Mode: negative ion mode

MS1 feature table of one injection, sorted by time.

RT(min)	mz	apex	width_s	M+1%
4.51	1015.085	1.4e1	3	-
4.52	547.991	5.7e1	4	-
4.52	955.131	5.3e1	3	-
4.52	529.977	3.3e1	6	-
4.52	445.040	3.2e1	4	-
4.52	532.982	2.4e1	5	-
4.52	172.829	1.9e1	4	-
4.52	100.928	5.1e0	3	-
4.52	385.145	5.4e1	4	-
4.52	332.009	3.3e1	2	-
4.52	994.081	1.5e1	3	-
4.53	702.909	7.1e0	3	-
4.54	739.202	3.5e1	4	-
4.55	556.028	1.3e1	2	-
4.56	172.834	1.7e1	5	-
4.56	134.987	5.1e0	6	-
4.57	531.112	5.3e1	3	-
4.57	512.044	5.1e1	3	-
4.57	581.177	3.0e1	3	-
4.57	520.074	3.8e1	4	-
4.58	753.224	1.6e1	4	-
4.59	115.920	1.3e1	13	-
4.60	675.124	4.2e1	3	-
4.60	419.118	2.0e1	5	-
4.62	679.077	3.2e1	3	-
4.62	631.088	1.6e1	4	-
4.62	764.045	8.1e0	4	-
4.63	973.353	1.4e1	4	-
4.64	960.367	2.7e1	4	-
4.65	959.380	5.5e1	3	-
4.65	633.271	5.2e1	5	-
4.65	907.320	2.1e1	4	-
4.65	991.375	1.9e1	4	-
4.65	153.087	1.3e1	3	-
4.66	447.058	1.6e1	4	-
4.66	117.927	1.1e1	4	-
4.66	100.935	7.1e0	6	-
4.66	553.217	7.1e0	5	-
4.67	635.268	1.2e1	6	-
4.68	618.116	2.0e1	3	-
4.68	367.179	1.1e1	3	-
4.68	359.153	6.1e1	5	-
4.68	620.109	4.3e1	4	-
4.68	168.841	1.2e1	4	-
4.68	127.869	9.1e0	5	-
4.69	607.173	3.3e1	3	-
4.69	609.187	1.4e1	5	-
4.70	649.266	5.1e0	4	-
4.71	717.272	6.3e1	8	52
4.71	575.269	7.2e0	5	-
4.73	117.931	9.9e0	6	-
4.73	132.869	9.1e0	3	-
4.74	454.015	5.6e1	3	-
4.74	161.046	2.2e1	5	-
4.74	102.948	2.0e1	8	-
4.74	243.126	1.2e1	5	-
4.74	113.022	5.8e0	6	-
4.75	174.828	1.1e1	6	-
4.75	168.833	8.1e0	5	-
4.75	977.321	7.1e0	4	-
4.76	162.980	9.9e0	7	-
4.76	134.990	9.1e0	6	-
4.78	183.013	1.4e1	9	-
4.79	633.105	1.3e1	3	-
4.79	354.097	1.2e1	3	-
4.79	145.933	9.3e0	5	-
4.79	492.094	7.1e0	3	-
4.79	353.106	5.6e1	3	-
4.79	341.102	5.0e1	4	-
4.79	195.068	5.8e0	5	-
4.79	541.993	5.2e0	5	-
4.80	602.124	2.1e1	4	-
4.80	563.057	1.7e1	3	-
4.80	125.877	1.5e1	7	-
4.80	640.112	6.1e0	4	-
4.81	225.111	5.4e1	2	-
4.81	389.124	5.3e1	6	-
4.81	602.139	1.9e1	3	-
4.82	387.170	6.0e1	5	-
4.82	193.049	2.4e1	9	-
4.82	226.108	8.1e0	4	-
4.83	172.830	1.6e1	6	-
4.85	778.157	2.0e1	4	-
4.87	474.146	2.2e1	3	-
4.89	780.043	4.0e1	3	-
4.89	1128.086	2.9e1	4	-
4.89	355.072	2.0e1	4	-
4.90	748.053	5.5e1	5	-
4.90	744.055	5.0e1	4	-
4.90	166.061	4.7e1	4	-
4.90	764.046	4.4e1	4	50
4.90	428.971	3.7e1	5	-
4.90	746.048	3.4e1	4	-
4.90	1467.137	2.8e1	3	105
4.90	135.043	2.5e1	4	-
4.90	572.828	2.2e1	4	-
4.90	823.296	2.0e1	3	-
4.90	1155.063	1.3e1	3	-
4.90	1080.124	9.1e0	4	-
4.90	359.017	6.1e0	4	-
